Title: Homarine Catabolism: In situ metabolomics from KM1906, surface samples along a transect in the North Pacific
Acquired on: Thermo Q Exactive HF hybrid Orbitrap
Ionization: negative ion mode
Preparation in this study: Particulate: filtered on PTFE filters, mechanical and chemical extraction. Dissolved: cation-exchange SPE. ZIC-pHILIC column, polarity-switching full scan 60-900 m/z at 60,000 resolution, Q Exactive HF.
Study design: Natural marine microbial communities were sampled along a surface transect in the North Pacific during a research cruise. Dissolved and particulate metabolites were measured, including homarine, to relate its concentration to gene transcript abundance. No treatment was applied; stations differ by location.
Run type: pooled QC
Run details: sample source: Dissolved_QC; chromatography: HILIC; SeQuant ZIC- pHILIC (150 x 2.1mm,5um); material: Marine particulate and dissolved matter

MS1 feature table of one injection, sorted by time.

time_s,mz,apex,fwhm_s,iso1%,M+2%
309,127.896,5.0e4,18,-,-
309,310.902,4.9e4,7,-,-
309,203.092,4.6e4,17,-,-
310,61.017,1.5e5,7,-,-
310,155.946,4.7e4,18,-,-
310,282.252,3.9e4,16,-,-
311,138.940,5.7e4,75,-,-
311,138.943,4.2e4,10,-,-
311,122.024,3.9e4,9,-,-
312,211.912,6.8e4,22,-,-
313,141.937,5.5e4,70,-,-
313,61.036,4.9e4,7,-,-
313,103.998,4.5e4,23,-,-
313,129.018,4.4e4,20,-,-
314,172.121,9.6e4,28,-,-
314,212.018,9.1e4,7,-,-
314,212.133,8.2e4,6,-,-
315,137.035,5.6e4,8,-,-
315,87.008,5.5e4,71,-,-
315,152.035,5.1e4,5,-,-
317,82.029,1.8e5,11,-,-
317,65.997,1.0e5,29,-,-
317,110.035,8.8e4,5,-,-
317,99.019,6.4e4,5,-,-
317,185.082,3.9e4,6,-,-
317,227.289,4.9e4,9,-,-
318,112.985,5.7e4,17,-,-
318,144.975,5.0e4,9,-,-
318,130.040,4.7e4,12,-,-
318,134.972,4.7e4,49,-,-
318,131.035,3.8e4,8,-,-
319,199.007,1.8e5,4,-,-
319,241.217,1.1e5,127,-,-
319,136.948,1.0e5,107,-,-
319,326.188,6.4e4,18,-,-
319,188.939,6.4e4,29,-,-
319,301.160,5.1e4,11,-,-
319,297.244,4.8e4,16,-,-
319,492.872,4.0e4,7,-,-
320,265.148,7.5e4,96,-,-
320,265.158,7.0e4,62,-,-
320,187.133,4.1e4,10,-,-
321,81.045,9.4e4,10,-,-
321,136.051,6.5e4,7,-,-
321,150.066,5.6e4,7,-,-
324,61.004,6.0e4,13,-,-
324,127.896,4.4e4,23,-,-
324,489.279,4.4e4,8,-,-
325,188.035,6.7e4,37,-,-
325,152.035,4.7e4,8,-,-
325,206.046,4.0e4,29,-,-
326,116.933,2.4e5,20,-,-
326,268.946,1.5e5,27,-,-
326,339.200,1.3e5,86,-,-
326,95.068,4.9e4,9,-,-
326,254.013,4.8e4,44,-,-
327,79.956,1.2e5,29,-,-
327,198.954,8.0e4,101,-,-
328,211.912,6.4e4,12,-,-
328,203.869,4.3e4,9,-,-
329,141.000,2.0e5,39,-,-
329,61.002,6.1e4,19,-,-
330,97.999,1.5e5,25,-,-
330,161.035,1.1e5,7,-,-
330,346.924,1.0e5,29,-,-
330,151.039,6.3e4,66,-,-
330,93.020,5.3e4,15,-,-
330,215.082,4.3e4,17,-,-
331,183.983,1.0e5,23,-,-
331,110.035,7.6e4,10,-,-
331,112.998,5.8e4,15,-,-
331,276.932,4.9e4,37,-,-
331,196.903,4.4e4,13,-,-
331,277.145,4.1e4,25,-,-
332,132.056,2.3e5,4,-,-
332,145.051,2.0e5,5,-,-
332,91.029,2.0e5,4,-,-
332,82.040,1.5e5,6,-,-
332,134.035,1.5e5,4,-,-
332,65.013,1.5e5,7,-,-
332,92.024,1.4e5,5,-,-
332,68.013,1.3e5,6,-,-
332,120.056,1.2e5,10,-,-
332,105.045,1.1e5,5,-,-
332,136.051,1.1e5,6,-,-
332,148.051,1.1e5,3,-,-
332,163.062,1.1e5,6,-,-
332,81.045,1.0e5,6,-,-
332,133.051,9.6e4,7,-,-
332,138.066,9.4e4,7,-,-
332,212.131,9.3e4,31,-,-
332,121.051,8.4e4,11,-,-
332,130.040,8.4e4,10,-,-
332,159.066,8.2e4,3,-,-
332,150.066,7.9e4,11,-,-
332,147.066,7.3e4,6,-,-
332,71.013,7.3e4,61,-,-
332,157.051,7.2e4,5,-,-
332,95.024,6.6e4,11,-,-
332,189.077,5.3e4,16,-,-
332,175.061,4.8e4,10,-,-
332,135.035,4.8e4,34,-,-
332,68.024,4.6e4,13,-,-
332,192.911,4.3e4,26,-,-
332,125.035,4.1e4,7,-,-
333,227.289,7.2e4,28,-,-
334,172.991,1.1e5,27,-,-
334,185.081,5.0e4,16,-,-
334,285.271,4.7e4,25,-,-
335,107.933,5.1e4,37,-,-
335,310.902,4.9e4,13,-,-
336,95.975,1.1e5,53,-,-
336,137.024,7.8e4,24,-,-
336,301.160,5.1e4,6,-,-
336,99.019,5.0e4,13,-,-
336,140.062,4.8e4,12,-,-
336,63.991,3.9e4,11,-,-
338,91.039,6.5e4,28,-,-
339,120.044,4.3e4,19,-,-
339,489.278,3.9e4,5,-,-
340,211.911,4.5e4,4,-,-
340,189.077,4.4e4,14,-,-
341,164.035,1.6e5,40,-,-
341,61.017,1.5e5,6,-,-
341,212.238,5.9e4,18,-,-
341,219.008,4.8e4,7,-,-
341,196.903,4.3e4,7,-,-
343,188.093,6.2e4,56,-,-
343,257.239,5.3e4,43,-,-
343,136.051,4.9e4,5,-,-
343,124.051,4.4e4,5,-,-
343,157.050,4.0e4,5,-,-
344,116.933,2.6e5,93,-,-
344,285.271,4.6e4,10,-,-
344,203.092,4.6e4,8,-,-
345,157.086,6.5e4,8,-,-
345,173.082,5.6e4,45,-,-
345,159.102,4.8e4,14,-,-
345,326.188,4.8e4,18,-,-
345,81.045,4.5e4,8,-,-
345,136.040,4.0e4,8,-,-
347,273.884,4.5e4,47,-,-
347,282.252,4.4e4,8,-,-
348,101.023,1.3e5,71,-,-
348,212.018,8.7e4,36,-,-
348,140.985,5.4e4,18,-,-
349,126.904,8.2e4,14,-,-
349,119.053,7.9e4,36,-,-
349,136.941,4.0e4,25,-,-
349,131.070,4.0e4,11,-,-
350,223.018,5.6e4,9,-,-
350,80.916,3.9e4,6,-,-
351,149.060,3.9e4,9,-,-
352,248.080,8.6e4,43,-,-
352,206.046,4.5e4,7,-,-
353,241.907,7.7e4,18,-,-
353,111.019,6.2e4,37,-,-
353,173.118,5.9e4,32,-,-
353,139.937,1.5e5,76,-,-
353,227.291,6.8e4,36,-,-
353,146.965,5.0e4,19,-,-
354,227.057,5.8e4,25,-,-
354,282.252,4.5e4,6,-,-
355,118.040,9.1e4,3,-,-
355,120.056,8.5e4,12,-,-
355,105.045,6.2e4,5,-,-
355,215.082,4.9e4,7,-,-
356,292.892,4.0e4,11,-,-
357,292.192,7.8e4,90,-,-
357,61.036,6.0e4,43,-,-
357,155.946,5.9e4,49,-,-
357,276.932,5.5e4,20,-,-
357,188.939,5.5e4,33,-,-
357,335.902,4.6e4,6,-,-
359,192.911,7.4e4,6,-,-
359,103.998,5.4e4,84,-,-
360,242.176,1.7e5,126,-,-
360,165.040,4.9e4,27,-,-
360,301.160,4.4e4,9,-,-
361,171.102,7.5e4,88,-,-
361,312.172,5.3e4,56,-,-
361,107.933,4.6e4,14,-,-
362,95.975,9.6e4,35,-,-
362,219.175,4.7e4,7,-,-
362,285.271,4.2e4,5,-,-
362,490.875,4.1e4,16,-,-
363,174.954,8.4e4,69,-,-
363,135.044,4.0e4,9,-,-
363,236.124,3.9e4,9,-,-
365,134.035,1.1e5,8,-,-
365,114.019,7.5e4,10,-,-
365,191.009,6.6e4,25,-,-
365,138.066,6.0e4,10,-,-
365,187.133,5.1e4,17,-,-
365,95.024,4.8e4,9,-,-
365,109.040,2.6e5,5,-,-
365,82.040,1.7e5,6,-,-
365,86.024,1.6e5,10,-,-
365,82.029,1.4e5,7,-,-
365,68.013,1.3e5,9,-,-
